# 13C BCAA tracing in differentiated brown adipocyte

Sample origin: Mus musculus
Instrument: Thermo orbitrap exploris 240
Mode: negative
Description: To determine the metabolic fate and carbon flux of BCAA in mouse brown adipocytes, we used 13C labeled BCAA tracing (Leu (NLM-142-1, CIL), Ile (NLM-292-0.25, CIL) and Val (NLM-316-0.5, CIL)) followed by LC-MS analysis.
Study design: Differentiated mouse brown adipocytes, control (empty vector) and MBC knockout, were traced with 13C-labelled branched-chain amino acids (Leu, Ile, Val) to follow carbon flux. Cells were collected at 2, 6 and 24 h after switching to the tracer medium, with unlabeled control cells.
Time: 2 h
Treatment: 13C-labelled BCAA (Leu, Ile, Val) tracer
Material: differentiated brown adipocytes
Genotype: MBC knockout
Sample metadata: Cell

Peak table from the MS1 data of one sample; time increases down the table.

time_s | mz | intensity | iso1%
120 | 177.0768 | 4.6e5 | -
120 | 228.9842 | 4.2e5 | -
120 | 270.9949 | 3.6e5 | -
120 | 374.8942 | 3.2e5 | -
120 | 314.9847 | 2.5e5 | -
120 | 199.1706 | 2.0e5 | -
120 | 234.9215 | 1.9e5 | -
120 | 250.9687 | 1.9e5 | -
120 | 211.9732 | 1.8e5 | -
120 | 201.1133 | 1.7e5 | -
120 | 249.0981 | 1.5e5 | -
120 | 195.0140 | 1.3e5 | -
120 | 434.0263 | 1.2e5 | -
120 | 338.9638 | 1.1e5 | -
120 | 251.1138 | 1.1e5 | -
120 | 184.0382 | 1.1e5 | -
120 | 234.9760 | 1.1e5 | -
120 | 169.0870 | 1.0e5 | -
120 | 275.0861 | 9.8e4 | -
120 | 213.1498 | 9.2e4 | -
120 | 199.0978 | 8.8e4 | -
120 | 323.0864 | 8.7e4 | -
120 | 201.1496 | 7.3e4 | -
120 | 294.9429 | 7.3e4 | -
120 | 389.0909 | 7.2e4 | -
120 | 215.1652 | 6.6e4 | -
120 | 321.1305 | 6.6e4 | -
120 | 205.0718 | 6.3e4 | -
120 | 103.0312 | 6.2e4 | -
121 | 154.9906 | 7.6e5 | 8
121 | 134.0473 | 5.9e5 | -
121 | 85.0295 | 5.8e5 | -
121 | 165.0669 | 5.4e5 | -
121 | 164.0353 | 4.7e5 | -
121 | 193.0175 | 3.5e5 | -
121 | 148.0405 | 3.3e5 | -
121 | 319.0106 | 2.6e5 | -
121 | 187.1340 | 2.6e5 | -
121 | 191.0019 | 2.5e5 | -
121 | 474.1302 | 2.3e5 | -
121 | 231.1239 | 2.1e5 | -
121 | 80.9168 | 2.0e5 | -
121 | 315.1452 | 1.8e5 | -
121 | 159.0662 | 1.8e5 | -
121 | 315.9273 | 1.8e5 | -
121 | 213.0882 | 1.7e5 | -
121 | 474.8540 | 1.7e5 | -
121 | 237.0073 | 1.5e5 | -
121 | 374.9486 | 1.5e5 | -
121 | 228.1607 | 1.4e5 | -
121 | 233.9788 | 1.4e5 | -
121 | 212.9706 | 1.3e5 | -
121 | 262.0934 | 1.3e5 | -
121 | 207.0511 | 1.3e5 | -
121 | 185.1183 | 1.2e5 | -
121 | 150.0562 | 1.1e5 | -
121 | 155.9470 | 1.1e5 | -
121 | 227.1654 | 1.1e5 | -
121 | 181.0871 | 1.0e5 | -
121 | 223.0825 | 9.9e4 | -
121 | 216.1066 | 9.8e4 | -
121 | 191.0925 | 9.7e4 | -
121 | 275.1502 | 9.3e4 | -
121 | 291.0544 | 8.9e4 | -
121 | 127.0151 | 8.5e4 | -
121 | 203.0563 | 8.3e4 | -
121 | 125.0357 | 8.3e4 | -
121 | 293.9455 | 8.0e4 | -
121 | 218.9966 | 8.0e4 | -
121 | 207.1028 | 7.7e4 | -
121 | 339.0876 | 7.5e4 | -
121 | 408.8788 | 7.4e4 | -
121 | 222.9533 | 7.2e4 | -
121 | 207.0817 | 6.8e4 | -
121 | 259.0437 | 6.7e4 | -
121 | 114.9341 | 6.3e4 | -
122 | 237.0617 | 8.4e5 | 9
122 | 293.1761 | 7.0e5 | -
122 | 202.0724 | 4.9e5 | -
122 | 197.0569 | 2.3e5 | -
122 | 330.9020 | 2.3e5 | -
122 | 151.0403 | 2.0e5 | -
122 | 230.0244 | 1.6e5 | -
122 | 78.9189 | 1.6e5 | -
122 | 195.0508 | 1.4e5 | -
122 | 149.0246 | 1.4e5 | -
122 | 434.2660 | 1.3e5 | -
122 | 340.1067 | 1.2e5 | -
122 | 267.0544 | 1.2e5 | -
122 | 319.1766 | 1.2e5 | -
122 | 374.2446 | 1.1e5 | -
122 | 126.9051 | 9.9e4 | -
122 | 245.1396 | 9.8e4 | -
122 | 342.0874 | 9.6e4 | -
122 | 256.9575 | 9.1e4 | -
122 | 151.0513 | 8.8e4 | -
122 | 160.9745 | 8.7e4 | -
122 | 269.2487 | 8.7e4 | -
122 | 345.0911 | 8.7e4 | -
122 | 202.0671 | 8.5e4 | -
